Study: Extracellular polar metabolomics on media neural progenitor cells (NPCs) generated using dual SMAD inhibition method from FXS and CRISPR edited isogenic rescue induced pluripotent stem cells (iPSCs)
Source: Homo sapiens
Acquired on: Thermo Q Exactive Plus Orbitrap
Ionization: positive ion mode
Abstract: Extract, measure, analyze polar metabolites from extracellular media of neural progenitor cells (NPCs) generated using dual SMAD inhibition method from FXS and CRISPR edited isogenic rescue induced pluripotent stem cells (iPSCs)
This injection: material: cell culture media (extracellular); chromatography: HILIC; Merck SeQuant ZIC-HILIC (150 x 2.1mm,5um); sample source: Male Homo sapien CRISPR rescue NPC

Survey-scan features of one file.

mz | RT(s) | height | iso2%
194.102 | 317 | 1.9e6 | -
139.123 | 317 | 5.9e5 | -
212.095 | 319 | 1.8e7 | -
132.102 | 320 | 9.8e7 | -
86.097 | 320 | 4.2e7 | -
343.200 | 322 | 3.8e6 | -
360.179 | 322 | 2.5e6 | -
156.042 | 322 | 1.1e6 | -
119.090 | 322 | 1.1e6 | -
342.216 | 322 | 1.0e6 | -
214.091 | 322 | 8.3e5 | -
327.205 | 322 | 7.4e5 | -
104.107 | 323 | 3.9e6 | -
88.076 | 324 | 3.6e6 | -
607.238 | 324 | 6.0e5 | -
277.061 | 326 | 1.4e7 | 9
450.193 | 326 | 1.8e6 | -
297.158 | 326 | 7.4e5 | -
517.156 | 326 | 6.0e5 | -
515.160 | 327 | 3.1e6 | -
753.258 | 327 | 1.3e6 | -
99.091 | 329 | 1.2e6 | -
204.123 | 329 | 1.0e6 | -
239.116 | 330 | 8.3e6 | -
79.477 | 330 | 7.0e5 | -
975.382 | 330 | 6.7e5 | -
738.287 | 330 | 6.4e5 | -
239.132 | 332 | 2.1e6 | -
239.153 | 332 | 1.2e6 | -
481.195 | 332 | 9.2e5 | -
239.078 | 333 | 2.2e6 | -
106.086 | 333 | 5.9e5 | -
239.095 | 334 | 1.1e7 | -
238.987 | 334 | 2.0e6 | -
312.194 | 334 | 9.9e5 | -
953.400 | 336 | 1.1e7 | 27
953.901 | 336 | 1.8e6 | -
79.478 | 336 | 1.8e6 | -
242.098 | 336 | 6.1e5 | -
239.106 | 337 | 2.1e9 | 4
477.204 | 337 | 6.4e8 | 7
715.302 | 337 | 4.1e7 | 13
240.104 | 337 | 1.2e7 | -
370.200 | 337 | 5.0e6 | -
131.118 | 337 | 3.0e6 | -
152.037 | 337 | 1.5e6 | -
119.300 | 337 | 1.4e6 | -
221.095 | 337 | 1.2e6 | -
81.976 | 337 | 5.7e5 | -
86.097 | 340 | 1.9e7 | -
239.086 | 340 | 3.7e6 | -
239.075 | 340 | 1.5e6 | -
239.122 | 341 | 5.7e6 | -
99.091 | 341 | 1.8e6 | -
371.203 | 341 | 7.2e5 | -
239.068 | 343 | 2.9e6 | -
238.990 | 343 | 1.6e6 | -
242.113 | 343 | 1.5e6 | -
133.032 | 344 | 5.5e6 | -
130.159 | 346 | 4.6e6 | -
388.156 | 347 | 3.0e6 | 9
150.058 | 348 | 1.9e7 | 5
133.032 | 348 | 7.7e6 | -
104.053 | 348 | 3.0e6 | -
726.286 | 348 | 5.9e5 | -
188.070 | 350 | 9.5e6 | -
284.163 | 350 | 5.4e6 | -
443.195 | 350 | 1.8e6 | -
607.238 | 350 | 6.3e5 | -
102.055 | 350 | 6.3e5 | -
515.160 | 351 | 3.4e6 | 13
105.102 | 351 | 1.8e6 | -
138.102 | 351 | 1.6e6 | -
125.071 | 351 | 1.6e6 | -
130.159 | 353 | 7.6e6 | -
74.097 | 353 | 6.2e6 | -
205.097 | 353 | 5.8e6 | -
127.123 | 353 | 1.6e6 | -
975.382 | 353 | 8.4e5 | -
297.158 | 353 | 7.9e5 | -
198.025 | 354 | 6.4e6 | 9
343.200 | 354 | 5.3e6 | 4
737.284 | 354 | 3.7e6 | 16
436.123 | 354 | 1.2e6 | 12
189.074 | 354 | 1.1e6 | -
499.186 | 355 | 5.6e6 | 8
360.179 | 355 | 3.4e6 | -
133.032 | 357 | 3.8e6 | -
125.071 | 357 | 2.5e6 | -
342.216 | 357 | 1.7e6 | -
327.205 | 357 | 1.1e6 | -
277.061 | 358 | 1.9e7 | 8
261.087 | 358 | 8.7e6 | 5
131.118 | 358 | 4.6e6 | -
171.113 | 358 | 3.5e6 | -
124.087 | 358 | 3.4e6 | -
753.253 | 358 | 9.6e5 | -
369.216 | 358 | 6.1e5 | -
139.050 | 360 | 1.8e6 | -
72.081 | 360 | 1.5e6 | -
104.118 | 361 | 1.5e6 | -
104.071 | 361 | 1.4e6 | -
74.097 | 363 | 7.0e6 | -
139.050 | 364 | 1.7e6 | -
126.055 | 364 | 1.1e6 | -
112.051 | 364 | 6.7e5 | -
88.076 | 365 | 6.9e6 | -
170.081 | 365 | 6.5e5 | -
113.107 | 367 | 3.6e6 | -
125.071 | 367 | 2.4e6 | -
88.076 | 368 | 7.3e6 | -
147.113 | 368 | 2.7e6 | -
104.118 | 368 | 1.6e6 | -
104.071 | 371 | 1.4e6 | -
72.081 | 375 | 3.8e6 | -
123.040 | 375 | 1.3e6 | -
152.057 | 375 | 5.8e5 | -
87.092 | 377 | 1.2e6 | -
124.087 | 378 | 3.1e6 | -
104.118 | 378 | 2.0e6 | -
126.055 | 378 | 1.3e6 | -
115.123 | 378 | 9.2e5 | -
112.087 | 378 | 5.8e5 | -
119.090 | 380 | 2.0e6 | -
114.092 | 381 | 1.4e6 | -
127.087 | 381 | 1.4e6 | -
72.081 | 383 | 4.1e7 | -
88.076 | 383 | 7.7e6 | -
141.102 | 383 | 1.2e6 | -
145.133 | 383 | 7.0e5 | -
121.032 | 384 | 5.9e6 | 4
113.108 | 384 | 4.1e6 | -
88.076 | 385 | 8.3e6 | -
129.102 | 385 | 2.4e6 | -
87.092 | 385 | 1.5e6 | -
95.061 | 385 | 1.1e6 | -
118.086 | 387 | 8.9e7 | -
73.085 | 387 | 2.0e6 | -
114.066 | 387 | 1.0e6 | -
72.081 | 388 | 3.9e7 | -
104.107 | 388 | 2.5e6 | -
104.118 | 388 | 2.3e6 | -
104.071 | 388 | 1.7e6 | -
141.102 | 388 | 1.2e6 | -
168.069 | 388 | 1.2e6 | -
122.081 | 390 | 8.9e6 | -
171.113 | 390 | 3.7e6 | -
126.103 | 390 | 1.4e6 | -
115.087 | 390 | 1.3e6 | -
87.092 | 393 | 1.5e6 | -
70.066 | 394 | 3.9e6 | -
141.102 | 394 | 1.2e6 | -
114.092 | 395 | 1.4e6 | -
70.066 | 397 | 1.2e7 | -
113.108 | 397 | 5.9e6 | -
116.065 | 397 | 1.1e6 | -
100.112 | 397 | 6.1e5 | -
116.076 | 400 | 1.8e6 | 89
117.068 | 400 | 1.2e6 | -
147.044 | 401 | 1.2e6 | -
116.071 | 403 | 3.5e8 | -
70.066 | 403 | 2.3e7 | -
117.074 | 403 | 2.0e7 | -
90.092 | 403 | 4.9e6 | -
91.055 | 403 | 8.5e5 | -
234.077 | 405 | 3.7e6 | 6
72.081 | 405 | 2.8e6 | -
117.068 | 405 | 1.2e6 | -
157.097 | 405 | 8.2e5 | -
138.102 | 407 | 4.8e6 | -
104.118 | 407 | 2.7e6 | -
156.042 | 407 | 2.1e6 | 9
91.055 | 407 | 1.4e6 | -
116.083 | 407 | 6.6e5 | -
182.081 | 408 | 2.6e7 | 1
136.076 | 408 | 9.4e6 | -
165.054 | 408 | 8.3e6 | -
123.044 | 408 | 4.0e6 | -
119.049 | 408 | 2.2e6 | -
147.044 | 408 | 1.9e6 | -
87.092 | 408 | 1.6e6 | -
116.067 | 408 | 1.1e6 | -
95.049 | 408 | 7.9e5 | -
118.065 | 408 | 7.0e5 | -
250.051 | 410 | 4.5e6 | -
126.103 | 410 | 1.3e6 | -
154.134 | 410 | 7.5e5 | -
239.106 | 411 | 2.3e7 | 5
113.108 | 411 | 4.1e6 | -
354.169 | 411 | 2.1e6 | -
104.071 | 411 | 1.6e6 | -
127.087 | 411 | 1.5e6 | -
141.102 | 411 | 1.1e6 | -
144.982 | 411 | 1.1e6 | -
343.200 | 411 | 9.8e5 | -
146.165 | 411 | 5.8e5 | -
104.071 | 417 | 2.1e6 | -
122.081 | 418 | 1.8e7 | -
125.071 | 418 | 1.9e6 | -
194.117 | 418 | 1.4e6 | -
88.076 | 421 | 9.0e6 | -
105.102 | 421 | 8.0e6 | -
104.071 | 421 | 2.2e6 | -
178.122 | 423 | 7.2e6 | -
131.118 | 423 | 2.2e6 | -
111.092 | 423 | 1.1e6 | -
162.103 | 423 | 5.9e5 | -
74.097 | 424 | 7.1e6 | -
146.117 | 424 | 2.8e6 | -
72.081 | 424 | 2.2e6 | -
162.105 | 424 | 1.4e6 | -
102.128 | 424 | 6.7e5 | -
139.123 | 425 | 8.0e5 | -
162.112 | 427 | 2.2e8 | 1
72.081 | 427 | 2.3e6 | -
102.092 | 427 | 8.6e5 | -
163.109 | 427 | 7.5e5 | -
104.118 | 428 | 2.3e6 | -
105.102 | 430 | 8.3e6 | -
127.087 | 430 | 1.1e6 | -
162.107 | 430 | 1.1e6 | -
126.103 | 430 | 1.1e6 | -
123.040 | 431 | 1.8e6 | -
74.097 | 433 | 7.3e6 | -
95.061 | 434 | 1.0e6 | -
166.053 | 435 | 9.4e5 | -
129.102 | 437 | 1.7e6 | -
126.055 | 437 | 1.5e6 | -
115.087 | 437 | 1.1e6 | -
111.092 | 437 | 1.0e6 | -
113.107 | 438 | 3.7e6 | -
138.102 | 438 | 2.9e6 | -
224.128 | 438 | 2.1e6 | -
147.113 | 438 | 1.4e6 | -
161.165 | 438 | 6.1e5 | -
74.097 | 443 | 6.5e6 | -
123.055 | 443 | 5.7e6 | -
124.087 | 443 | 2.7e6 | -
255.101 | 443 | 1.8e6 | -
114.091 | 443 | 1.4e6 | -
136.062 | 444 | 8.8e6 | -
125.071 | 445 | 1.5e6 | -
158.154 | 447 | 5.7e5 | -
267.137 | 450 | 3.7e6 | 4
179.126 | 451 | 8.9e5 | -
713.066 | 454 | 7.2e5 | 78
338.050 | 454 | 6.4e5 | -
212.095 | 460 | 3.4e7 | 4
152.118 | 460 | 1.0e6 | -
102.055 | 463 | 2.9e6 | -
72.081 | 463 | 1.8e6 | -
213.123 | 463 | 1.4e6 | -
205.068 | 463 | 7.3e5 | -
104.071 | 464 | 1.7e6 | -
111.055 | 464 | 1.7e6 | -
106.086 | 464 | 1.5e6 | -
177.102 | 464 | 7.6e5 | -
277.061 | 464 | 6.7e5 | -
141.102 | 466 | 1.3e6 | -
217.061 | 466 | 1.2e6 | -
195.080 | 466 | 6.1e5 | -
104.118 | 467 | 3.7e6 | -
111.075 | 467 | 2.5e6 | -
120.066 | 468 | 3.2e7 | -
74.061 | 468 | 8.4e6 | -
102.055 | 468 | 8.0e6 | -
113.107 | 468 | 3.0e6 | -
140.118 | 468 | 2.8e6 | -
138.102 | 468 | 2.6e6 | -
127.087 | 468 | 1.9e6 | -
231.134 | 468 | 1.1e6 | -
156.069 | 468 | 7.6e5 | -
384.089 | 468 | 6.0e5 | -
104.071 | 470 | 1.5e6 | -
195.113 | 470 | 1.4e6 | -
212.139 | 470 | 1.1e6 | -
230.150 | 470 | 9.9e5 | -
93.045 | 471 | 2.0e6 | -
212.103 | 471 | 7.3e5 | -
202.107 | 471 | 6.6e5 | -
156.077 | 473 | 1.9e8 | -
110.071 | 473 | 5.9e7 | -
83.061 | 473 | 3.2e6 | -
178.058 | 473 | 2.7e6 | 7
106.086 | 473 | 2.3e6 | -
157.074 | 473 | 2.1e6 | -
90.055 | 473 | 1.1e6 | -
111.055 | 474 | 9.7e6 | -
95.061 | 474 | 2.9e6 | -
112.087 | 474 | 1.7e6 | -
131.118 | 474 | 1.4e6 | -
123.040 | 474 | 1.2e6 | -
81.045 | 474 | 5.9e5 | -
88.076 | 475 | 1.1e7 | -
74.097 | 475 | 5.1e6 | -
72.081 | 475 | 2.2e6 | -
220.108 | 475 | 1.9e6 | -
202.097 | 475 | 1.4e6 | -
166.097 | 475 | 1.2e6 | -
238.118 | 475 | 9.7e5 | -
252.144 | 475 | 8.4e5 | -
190.097 | 475 | 6.5e5 | -
126.103 | 477 | 1.6e6 | -
130.050 | 477 | 1.6e6 | -
129.066 | 477 | 1.3e6 | -
144.113 | 477 | 7.7e5 | -
132.077 | 478 | 2.4e7 | 1
203.052 | 480 | 3.3e6 | -
309.129 | 480 | 2.6e6 | -
258.110 | 480 | 2.3e6 | -
156.042 | 480 | 2.2e6 | -
90.055 | 481 | 7.5e6 | -
140.068 | 481 | 1.3e6 | -
200.044 | 481 | 1.2e6 | -
391.101 | 481 | 8.3e5 | -
281.029 | 481 | 7.8e5 | -
220.557 | 481 | 7.0e5 | -
290.075 | 481 | 7.0e5 | -
101.071 | 481 | 5.7e5 | -
84.045 | 483 | 1.4e7 | -
129.066 | 483 | 4.1e6 | -
165.051 | 483 | 1.4e6 | -
261.087 | 483 | 1.2e6 | -
180.086 | 483 | 6.1e5 | -
234.077 | 484 | 1.0e7 | 3
250.051 | 484 | 4.7e6 | 7
104.118 | 484 | 4.6e6 | -
162.076 | 484 | 2.1e6 | -
280.186 | 484 | 8.6e5 | -
349.108 | 484 | 6.1e5 | -
144.065 | 485 | 9.6e5 | -
169.058 | 487 | 2.0e7 | -
101.071 | 487 | 5.3e6 | -
151.048 | 487 | 4.3e6 | -
296.112 | 487 | 2.6e6 | -
87.092 | 487 | 2.6e6 | -
152.032 | 487 | 2.4e6 | -
86.060 | 487 | 1.1e6 | -
153.066 | 488 | 1.7e6 | -
185.032 | 488 | 1.3e6 | -
131.118 | 490 | 1.1e7 | -
123.055 | 490 | 3.7e6 | -
315.114 | 490 | 2.0e6 | 16
337.096 | 490 | 9.4e5 | -
331.092 | 490 | 8.3e5 | -
147.069 | 491 | 9.8e5 | -
85.029 | 491 | 9.6e5 | -
130.059 | 491 | 6.0e5 | -
84.045 | 492 | 1.0e8 | -
101.071 | 492 | 9.7e6 | -
146.081 | 492 | 3.1e6 | -
80.050 | 492 | 8.6e5 | -
110.060 | 492 | 7.2e5 | -
130.050 | 494 | 4.3e8 | 1
147.076 | 494 | 4.2e8 | 1
148.079 | 494 | 2.5e7 | 1
131.053 | 494 | 2.4e7 | 6
171.076 | 494 | 1.1e7 | -
85.048 | 494 | 4.6e6 | -
148.073 | 494 | 3.3e6 | -
128.071 | 494 | 1.6e6 | 31
191.040 | 494 | 7.2e5 | -
140.070 | 494 | 6.5e5 | -
210.072 | 494 | 5.8e5 | -
129.066 | 495 | 1.0e7 | -
194.129 | 495 | 1.3e6 | -
180.113 | 495 | 9.1e5 | -
291.118 | 495 | 8.1e5 | -
88.112 | 495 | 7.4e5 | -
295.176 | 495 | 6.5e5 | -
236.139 | 495 | 5.8e5 | -
86.060 | 497 | 4.0e6 | -
130.045 | 497 | 2.4e6 | -
132.102 | 497 | 8.5e5 | -
218.128 | 497 | 8.5e5 | -
255.097 | 497 | 7.1e5 | -
84.045 | 498 | 8.5e7 | -
129.066 | 498 | 6.6e6 | -
130.046 | 498 | 1.2e6 | -
103.087 | 498 | 8.0e5 | -
104.118 | 500 | 3.5e6 | -
87.056 | 500 | 6.3e5 | -
365.105 | 501 | 1.0e7 | 3
113.107 | 501 | 2.6e6 | -
133.061 | 502 | 4.7e6 | -
576.192 | 502 | 1.4e6 | -
239.102 | 502 | 6.5e5 | -
381.079 | 502 | 5.8e5 | -
88.076 | 504 | 9.7e6 | -
125.071 | 504 | 1.4e6 | -
211.107 | 507 | 9.0e5 | -
193.097 | 507 | 8.0e5 | -
86.097 | 512 | 2.5e6 | -
88.076 | 517 | 1.1e7 | -
127.087 | 517 | 1.2e6 | -
104.118 | 518 | 4.1e6 | -
106.050 | 518 | 3.8e6 | -
113.108 | 518 | 3.1e6 | -
105.102 | 520 | 1.2e7 | -
148.060 | 521 | 1.3e7 | 1
